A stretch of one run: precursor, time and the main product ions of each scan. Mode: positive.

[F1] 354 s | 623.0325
[
289.9442[7];
291.9366[4];
331.9533[13];
351.9595[9];
353.9544[4];
373.9632[4];
393.9701[20];
395.9650[4];
413.9755[14];
415.9720[14];
455.9867[20];
457.9850[6];
475.9941[20];
477.9893[42];
478.9924[4];
540.0059[100];
541.0083[11];
558.0160[31];
559.0170[5];
623.0324[100]
]

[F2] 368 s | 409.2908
[
163.0125[6];
173.0841[7];
184.0746[15];
194.9878[5];
218.9732[6];
264.2764[8];
331.9447[5];
359.2352[6];
409.2903[100]
]

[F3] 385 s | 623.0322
[
125.9929[4];
269.9380[4];
287.9474[5];
289.9433[6];
291.9390[4];
331.9540[9];
333.9493[4];
351.9596[9];
353.9584[4];
373.9654[4];
393.9712[22];
413.9772[14];
415.9715[15];
455.9882[19];
457.9832[7];
475.9933[18];
477.9897[38];
478.9893[5];
540.0068[100];
541.0074[12];
558.0172[31];
559.0198[4];
623.0324[95]
]

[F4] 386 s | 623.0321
[
204.9721[4];
274.9328[4];
287.9456[5];
289.9425[7];
290.9271[5];
291.9379[4];
329.9551[4];
331.9540[13];
333.9469[4];
351.9599[9];
353.9543[4];
373.9634[5];
393.9711[24];
413.9778[14];
415.9705[16];
455.9874[22];
457.9804[7];
475.9943[23];
477.9896[37];
478.9890[4];
540.0063[100];
541.0073[12];
558.0158[31];
559.0248[4];
623.0324[99]
]

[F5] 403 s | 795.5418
[
227.0062[5];
385.1763[5];
709.9246[8];
711.9120[6];
729.9196[7];
731.9433[9];
795.5420[100]
]

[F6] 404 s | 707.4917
[
133.0896[1];
177.1172[1];
178.1100[1];
184.0747[2];
223.1357[1];
505.3109[1];
705.4964[1];
707.4899[100]
]

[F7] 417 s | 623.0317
[
269.9359[4];
287.9470[6];
289.9440[7];
290.9279[6];
291.9370[4];
309.9502[4];
329.9573[3];
331.9542[13];
351.9601[9];
352.9458[4];
353.9550[5];
373.9644[4];
393.9698[21];
395.9678[5];
411.9798[4];
413.9769[16];
415.9723[16];
455.9875[20];
457.9835[6];
475.9937[21];
476.9896[4];
477.9894[39];
478.9911[5];
540.0059[100];
541.0075[12];
558.0161[32];
623.0313[95]
]

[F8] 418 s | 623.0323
[
245.9364[4];
269.9375[4];
287.9491[5];
289.9423[6];
290.9279[5];
311.9470[4];
329.9562[4];
331.9547[11];
351.9592[9];
353.9535[6];
354.9403[3];
373.9671[4];
393.9697[26];
395.9654[4];
413.9760[15];
415.9722[14];
455.9879[19];
457.9821[7];
475.9939[21];
477.9890[38];
478.9841[5];
540.0060[97];
541.0079[10];
558.0167[33];
559.0184[4];
623.0318[100]
]

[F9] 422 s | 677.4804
[
133.0921[1];
182.9565[1];
184.0706[1];
184.9487[2];
293.1520[1];
311.0134[1];
313.2713[1];
347.2586[10];
348.2591[2];
353.2675[1];
375.1627[1];
380.2715[1];
656.5806[1];
677.4824[100]
]

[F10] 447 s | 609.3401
[
177.1233[4];
178.1366[4];
225.0755[4];
247.0990[5];
255.2308[6];
283.2598[4];
307.1353[5];
311.1668[12];
312.1677[5];
327.1622[12];
327.1998[4];
329.1794[22];
331.2153[4];
346.2014[5];
347.1864[45];
348.1899[7];
364.2140[4];
365.1985[27];
366.1961[7];
427.3194[4];
558.0149[4];
579.1351[4];
606.3793[6];
607.4135[9];
609.3404[100]
]

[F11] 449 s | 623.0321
[
125.9920[3];
269.9385[4];
287.9463[4];
289.9441[7];
290.9305[4];
291.9389[4];
311.9483[4];
329.9570[4];
331.9541[10];
333.9505[4];
351.9599[7];
353.9568[5];
373.9618[4];
393.9709[19];
395.9648[5];
413.9785[13];
415.9725[14];
455.9857[19];
457.9833[6];
475.9925[23];
477.9884[39];
478.9910[5];
540.0064[100];
541.0098[11];
558.0165[33];
559.0157[4];
623.0323[94]
]

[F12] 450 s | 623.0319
[
269.9375[5];
287.9483[4];
289.9430[6];
291.9384[4];
311.9477[4];
329.9600[5];
331.9530[13];
351.9604[9];
353.9564[4];
373.9631[6];
393.9701[23];
395.9642[4];
413.9760[14];
415.9728[16];
455.9872[19];
457.9835[7];
475.9948[24];
477.9892[39];
478.9900[7];
540.0063[100];
541.0100[11];
558.0166[33];
559.0187[4];
623.0315[92]
]

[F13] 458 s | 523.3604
[
139.0871[4];
184.0720[11];
187.0223[4];
211.0961[15];
212.0934[6];
264.2654[4];
267.1207[14];
313.2720[15];
335.1583[5];
341.3009[6];
441.8432[4];
521.3495[9];
523.3598[100]
]

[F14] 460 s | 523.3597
[
106.0888[4];
125.0063[3];
184.0786[8];
211.0915[5];
225.1029[3];
507.4134[3];
523.3622[100]
]

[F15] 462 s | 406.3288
[
122.0632[6];
125.0014[17];
160.9902[6];
178.0890[6];
184.0732[100];
185.0748[6];
264.2723[26];
265.2743[10];
360.3250[6]
]

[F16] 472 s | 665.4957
[
161.0966[4];
313.2655[5];
314.2808[6];
353.2308[23];
409.2599[15];
617.4225[5];
663.4167[6];
663.4761[10];
665.4995[100]
]

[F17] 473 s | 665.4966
[
162.9733[1];
177.1626[1];
198.9227[1];
205.1183[1];
269.1940[1];
311.2942[5];
312.2909[1];
313.2778[4];
314.2777[2];
353.2316[17];
354.2373[2];
409.2556[9];
410.2619[3];
411.2654[3];
622.0220[1];
649.3218[1];
663.4725[5];
665.4960[100]
]

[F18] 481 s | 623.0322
[
287.9471[4];
289.9431[8];
290.9249[4];
291.9387[4];
331.9552[10];
349.9632[4];
351.9621[5];
353.9562[5];
373.9658[4];
393.9694[20];
395.9638[4];
413.9781[14];
415.9719[15];
455.9865[18];
457.9822[6];
475.9929[22];
477.9889[41];
478.9860[4];
540.0065[100];
541.0085[13];
558.0155[32];
559.0219[5];
623.0322[100]
]

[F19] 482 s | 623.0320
[
245.9367[4];
269.9372[4];
287.9486[6];
289.9433[8];
290.9273[5];
331.9529[11];
351.9590[8];
352.9474[4];
353.9565[6];
373.9646[4];
393.9695[21];
395.9695[4];
413.9768[13];
415.9726[13];
455.9869[20];
457.9810[7];
475.9920[20];
477.9889[39];
478.9888[5];
540.0049[100];
541.0111[11];
558.0164[39];
559.0197[4];
623.0326[98]
]

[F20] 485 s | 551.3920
[
161.1293[7];
193.1283[6];
268.2984[9];
549.3735[8];
551.3914[100]
]

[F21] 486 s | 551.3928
[
196.1069[50];
268.3041[72];
279.2661[52];
282.2820[49];
299.3575[71];
549.3773[56];
551.3859[100]
]

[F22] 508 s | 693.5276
[
109.1019[2];
157.1074[2];
159.1187[2];
181.1174[2];
184.0714[2];
189.1126[2];
309.1237[2];
310.3050[2];
311.1760[2];
311.2930[2];
367.3384[3];
381.2611[11];
382.2601[3];
382.3237[2];
383.3297[4];
384.3302[2];
385.1958[2];
399.3163[2];
405.2998[2];
437.2840[7];
438.2878[2];
439.2795[3];
509.3862[2];
595.4479[1];
649.4807[2];
690.4819[2];
691.5206[7];
693.5256[100]
]

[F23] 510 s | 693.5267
[
97.1041[2];
125.0865[2];
127.1105[2];
151.0727[2];
158.1053[2];
161.0947[1];
184.0737[2];
219.0652[2];
227.1267[3];
228.1315[2];
267.1152[1];
277.2161[2];
288.1942[1];
313.2803[5];
351.1922[2];
367.3366[7];
369.3474[2];
377.1852[2];
381.2643[8];
381.3104[3];
382.2686[3];
383.3337[6];
437.2961[7];
438.2838[3];
507.3463[2];
690.5027[2];
691.5079[7];
693.5264[100]
]

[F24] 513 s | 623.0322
[
289.9425[8];
331.9535[11];
351.9591[10];
352.9428[4];
353.9554[5];
373.9641[5];
393.9699[21];
413.9761[15];
415.9714[12];
455.9870[18];
457.9813[5];
475.9946[21];
477.9888[40];
478.9913[4];
540.0064[100];
541.0068[12];
558.0165[33];
559.0215[4];
623.0320[100]
]

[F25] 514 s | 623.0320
[
269.9372[4];
287.9467[4];
289.9423[6];
290.9256[4];
291.9390[4];
329.9599[4];
331.9537[8];
351.9597[7];
353.9565[5];
373.9638[4];
393.9698[20];
395.9673[4];
413.9768[12];
415.9728[12];
455.9880[17];
457.9826[5];
475.9926[23];
477.9890[35];
478.9901[5];
540.0064[96];
541.0063[10];
558.0180[31];
623.0327[100]
]

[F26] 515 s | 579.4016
[
107.0833[6];
164.1508[4];
165.0928[4];
167.0871[3];
170.9160[4];
187.1742[4];
197.0753[8];
282.2761[5];
367.3342[5];
383.3319[7];
384.3329[4];
405.3057[6];
579.4038[100]
]

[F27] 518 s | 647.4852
[
152.1208[1];
168.0183[1];
173.1157[1];
177.1281[2];
180.1912[1];
229.1442[1];
265.1058[1];
279.2210[1];
313.2692[2];
335.2195[12];
336.2223[4];
337.2268[1];
349.2361[1];
383.3259[2];
391.2469[8];
392.2484[2];
393.2375[1];
464.3362[1];
468.3702[1];
507.3641[2];
533.3857[1];
644.5157[1];
645.4728[3];
647.4856[100]
]

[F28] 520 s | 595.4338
[
95.0876[3];
105.0677[3];
123.0543[3];
128.0607[3];
145.1010[6];
146.1062[3];
151.1457[8];
159.1197[3];
193.1268[3];
202.1668[3];
210.1099[10];
211.0943[100];
212.0943[8];
213.1030[4];
241.2013[4];
310.2440[4];
310.3115[35];
311.2937[4];
312.3189[3];
327.3372[11];
328.3443[3];
340.3658[3];
367.3368[14];
383.3234[4];
385.3452[3];
592.4131[6];
592.5549[5];
595.4340[45]
]

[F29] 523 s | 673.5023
[
157.0923[5];
192.0237[4];
203.1276[5];
225.1181[4];
233.2202[5];
293.1589[5];
293.2029[5];
311.2654[5];
313.2699[6];
335.2207[22];
339.2953[9];
341.3132[5];
383.3281[20];
391.2463[11];
559.3980[4];
615.3854[7];
673.4993[100]
]

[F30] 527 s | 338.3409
[
97.0646[89];
100.0776[100];
102.0931[46];
107.0846[53];
109.1042[60];
116.0937[41];
121.1050[95];
125.0920[72];
135.1180[84];
149.1285[81];
156.1369[64];
157.1460[38];
247.2383[40];
261.2502[41];
279.1279[43];
303.3023[69]
]

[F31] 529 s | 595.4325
[
109.1022[1];
131.0837[1];
133.0985[1];
145.1013[3];
157.1016[1];
159.1142[4];
187.1490[1];
201.1613[1];
211.0936[100];
212.0965[9];
241.1957[2];
261.2607[1];
310.3083[3];
327.3392[1];
367.3351[14];
368.3390[6];
369.3435[1];
381.3209[1];
382.3192[1];
593.4113[2];
595.4323[29]
]

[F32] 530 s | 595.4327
[
98.0674[5];
133.0997[8];
145.1000[7];
147.1127[4];
160.1258[5];
180.1526[5];
211.0939[100];
212.1021[4];
218.1961[5];
241.1919[5];
295.2348[4];
309.3250[5];
310.3100[29];
311.3098[6];
317.2263[5];
327.3246[6];
351.2472[4];
367.3331[9];
368.3381[5];
369.3435[4];
381.3225[7];
382.3176[9];
383.3317[10];
385.3428[4];
595.4340[29]
]

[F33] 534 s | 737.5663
[
111.1160[3];
145.0993[2];
163.1075[2];
167.0554[6];
180.0899[2];
184.0748[10];
217.1512[3];
227.1268[2];
239.0942[3];
287.2693[2];
288.2601[2];
299.0622[7];
335.2209[3];
353.2312[67];
354.2336[9];
355.0694[2];
355.2261[3];
367.3384[2];
369.3478[2];
377.2975[2];
383.3332[19];
384.3306[3];
547.3970[2];
682.5341[2];
733.5498[3];
734.5369[8];
735.5404[14];
737.5667[100]
]

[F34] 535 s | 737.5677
[
95.0880[3];
135.1178[3];
149.1333[3];
151.1068[3];
153.1297[3];
159.1132[5];
184.0727[11];
187.1407[2];
199.1469[3];
247.2386[3];
335.2193[4];
351.1751[3];
352.2230[3];
353.2292[90];
354.2002[3];
354.2327[18];
355.2346[6];
367.3431[4];
381.3186[3];
383.3324[15];
384.3329[8];
454.2858[5];
455.2956[3];
481.3037[3];
566.4326[3];
734.5426[9];
735.5472[19];
737.5679[100]
]

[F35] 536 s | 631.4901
[
97.0642[4];
109.1062[5];
158.9764[5];
168.0592[5];
173.0947[5];
249.1051[7];
319.2212[7];
341.2936[9];
629.4146[4];
629.4657[13];
629.5486[8];
631.4928[100]
]

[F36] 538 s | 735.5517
[
95.0877[1];
111.0823[1];
164.0784[1];
169.1615[1];
174.9508[1];
184.0740[4];
223.1277[1];
227.1325[2];
241.1921[1];
261.2251[1];
335.2160[1];
338.2903[1];
351.2136[3];
352.2204[1];
353.2307[20];
354.2347[4];
354.3911[1];
367.3344[1];
383.3295[3];
384.3335[2];
405.3130[2];
454.2876[1];
511.2382[1];
567.4297[1];
675.5106[1];
732.5341[1];
733.5345[4];
735.5546[100]
]

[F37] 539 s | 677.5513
[
247.2435[2];
264.2678[2];
295.1500[1];
365.3215[1];
367.3427[1];
383.3298[100];
384.3329[29];
385.3371[5];
511.2654[1];
641.4160[3];
675.5167[16]
]

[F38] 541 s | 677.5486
[
105.0715[1];
107.0846[1];
109.0647[1];
137.1375[1];
147.1168[2];
157.0979[2];
159.1248[1];
184.0701[2];
191.1794[2];
233.1522[1];
239.1799[2];
247.2462[1];
252.2769[1];
264.2734[1];
293.2200[2];
335.2192[5];
366.3190[1];
367.3350[2];
369.3542[1];
370.3648[1];
383.3315[100];
384.3346[29];
385.3449[4];
386.3505[1];
391.2439[4];
619.4247[1];
641.4270[1];
675.5159[28]
]

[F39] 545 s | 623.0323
[
125.9919[4];
289.9447[6];
291.9414[4];
329.9594[4];
331.9540[12];
333.9487[4];
351.9596[9];
353.9542[4];
393.9702[22];
413.9765[15];
415.9738[12];
455.9878[18];
457.9847[6];
475.9938[21];
477.9894[39];
478.9888[4];
540.0060[94];
541.0099[11];
558.0172[31];
559.0205[4];
623.0317[100]
]

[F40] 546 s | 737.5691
[
116.0735[2];
125.0964[2];
137.0920[2];
184.0734[6];
227.1311[3];
245.1160[2];
313.2729[4];
335.2142[4];
351.2135[6];
352.2169[4];
353.2289[84];
354.2339[14];
355.1691[2];
355.2504[2];
367.3343[4];
383.3307[19];
384.3326[4];
405.3090[3];
481.3063[2];
483.3630[2];
507.3813[2];
579.4338[2];
734.5469[11];
735.5502[100];
737.5663[95]
]

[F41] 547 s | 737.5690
[
109.0993[2];
112.1208[1];
123.0825[1];
133.1019[1];
184.0745[3];
188.1215[1];
191.1833[2];
227.1331[2];
228.1281[2];
243.2241[1];
324.0250[1];
335.2166[2];
339.2029[1];
349.1991[2];
351.2141[4];
352.2211[3];
353.2299[56];
354.2319[12];
367.3385[3];
368.3422[5];
381.3141[1];
383.3289[10];
384.3316[4];
483.3631[1];
733.5477[2];
734.5439[5];
735.5541[23];
737.5672[100]
]

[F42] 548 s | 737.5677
[
107.0880[1];
121.0692[2];
184.0670[2];
211.1172[1];
251.1339[1];
301.2029[2];
335.2224[2];
350.1960[2];
351.1492[1];
351.2006[3];
352.2132[3];
353.2319[42];
354.2378[5];
360.9325[1];
367.3356[3];
368.3358[2];
369.2228[1];
383.3295[18];
384.3309[4];
461.2912[1];
483.3306[3];
563.2714[1];
629.5319[2];
719.4911[2];
733.5540[2];
734.5480[6];
735.5530[21];
737.5676[100]
]

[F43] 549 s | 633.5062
[
145.0979[4];
175.1103[4];
215.1215[7];
248.1275[6];
249.1085[9];
251.1296[9];
264.1202[4];
277.2187[7];
321.2422[11];
370.3492[4];
375.2584[6];
385.3381[4];
586.5263[6];
594.4430[5];
616.5155[6];
630.4786[15];
631.4782[19];
631.5512[5];
633.5062[100]
]

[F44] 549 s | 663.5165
[
105.0684[3];
159.1195[2];
199.1612[2];
217.1958[2];
219.1060[2];
251.1275[2];
255.2048[2];
279.1194[2];
281.1371[3];
283.1504[5];
333.2433[2];
335.2339[2];
351.2462[14];
352.2524[5];
367.3264[2];
383.3311[5];
384.3324[6];
407.2788[9];
495.2624[5];
593.4961[2];
660.5280[3];
661.4635[3];
661.5198[4];
661.6147[2];
663.5176[100]
]

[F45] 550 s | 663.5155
[
110.0640[3];
125.0975[3];
159.1065[4];
175.1490[3];
279.1200[14];
281.1318[9];
281.1751[3];
282.1384[3];
313.2767[5];
351.2501[25];
352.2503[8];
365.3140[4];
367.3375[4];
368.3333[4];
383.3294[9];
384.3315[14];
385.3372[4];
407.2737[11];
439.2088[3];
493.3809[4];
495.2670[9];
528.3646[3];
551.3305[4];
552.3250[7];
607.4022[3];
660.5240[11];
661.4965[6];
663.5146[100]
]

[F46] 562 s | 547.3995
[
95.0880[1];
135.1117[2];
165.0177[2];
191.1773[1];
193.0118[100];
194.0153[11];
195.0181[3];
211.0235[10];
212.0262[3];
217.1933[1];
234.0372[4];
305.1389[85];
306.1428[15];
307.1409[1];
319.2209[1];
323.1516[10];
324.1581[2];
346.1577[2];
493.9962[1];
545.4053[2];
545.4721[1]
]

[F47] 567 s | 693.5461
[
110.1048[3];
123.1180[4];
132.1027[4];
147.1182[4];
157.0992[5];
159.1141[5];
161.1347[6];
211.1436[4];
229.1552[6];
233.2291[4];
255.1820[4];
273.1881[4];
289.1678[5];
290.1155[4];
291.2025[5];
307.1840[5];
365.3235[3];
367.3325[6];
369.3496[12];
383.3290[100];
384.3335[23];
385.3507[7];
399.3221[4];
407.2863[4];
675.5304[4];
690.5336[4];
691.4586[4];
691.5219[12]
]

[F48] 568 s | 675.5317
[
95.0868[4];
111.1152[4];
149.1334[4];
151.1466[3];
159.1173[3];
161.1296[4];
163.1102[5];
177.1260[3];
185.1333[3];
187.1112[3];
241.1629[4];
259.2458[3];
261.2650[3];
304.9680[3];
305.0971[4];
309.1286[4];
310.1266[15];
318.2144[3];
367.3390[5];
369.3523[7];
381.3160[9];
383.3308[100];
384.3335[27];
385.3392[4];
399.3179[3];
673.3913[3];
673.4326[4];
673.4885[6]
]

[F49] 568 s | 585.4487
[
107.0868[6];
112.1181[5];
119.0826[5];
121.0994[5];
165.0929[13];
236.2367[6];
253.2723[9];
264.2689[29];
265.2711[11];
280.2690[8];
282.2748[10];
333.1592[5];
367.3441[8];
369.3589[7];
373.9586[5];
383.3032[7];
383.3283[13];
411.9842[7];
529.4045[8];
558.0160[23];
558.9993[8];
583.4873[7];
585.4465[100]
]

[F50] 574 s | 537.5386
[
95.0849[2];
147.1159[3];
178.1108[2];
235.1695[3];
253.0434[4];
253.2724[4];
254.2534[4];
256.2625[7];
264.2668[12];
278.2893[2];
281.2928[17];
282.2780[100];
283.2810[18];
284.2951[4];
299.0666[2];
299.3026[12];
300.3059[7];
355.0696[2];
499.2703[2];
522.5347[2];
535.3395[2]
]

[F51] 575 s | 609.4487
[
121.0971[4];
135.0819[5];
135.1144[5];
140.1167[4];
147.1124[5];
161.1369[5];
165.0417[5];
165.1699[4];
173.0897[4];
173.1410[5];
175.1478[6];
179.1031[9];
189.1655[4];
193.1908[7];
203.1768[9];
222.1141[5];
223.0973[6];
229.1904[5];
239.0873[12];
241.1050[100];
242.1082[16];
243.1076[4];
259.0938[5];
267.1830[5];
367.3256[6];
369.3519[5];
607.4111[9];
609.4498[63]
]

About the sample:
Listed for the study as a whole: Alouatta sara, Amazona leucocephala, apteryx mantelli, Arapaima gigas
MS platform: maXis
This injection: method: Kinetex Polar C18, qTOF maXis, positive mode; extract: methanol, 6x diluted
Dataset: FB-IIN-GNPS Bile acids animal extracts 88 pos
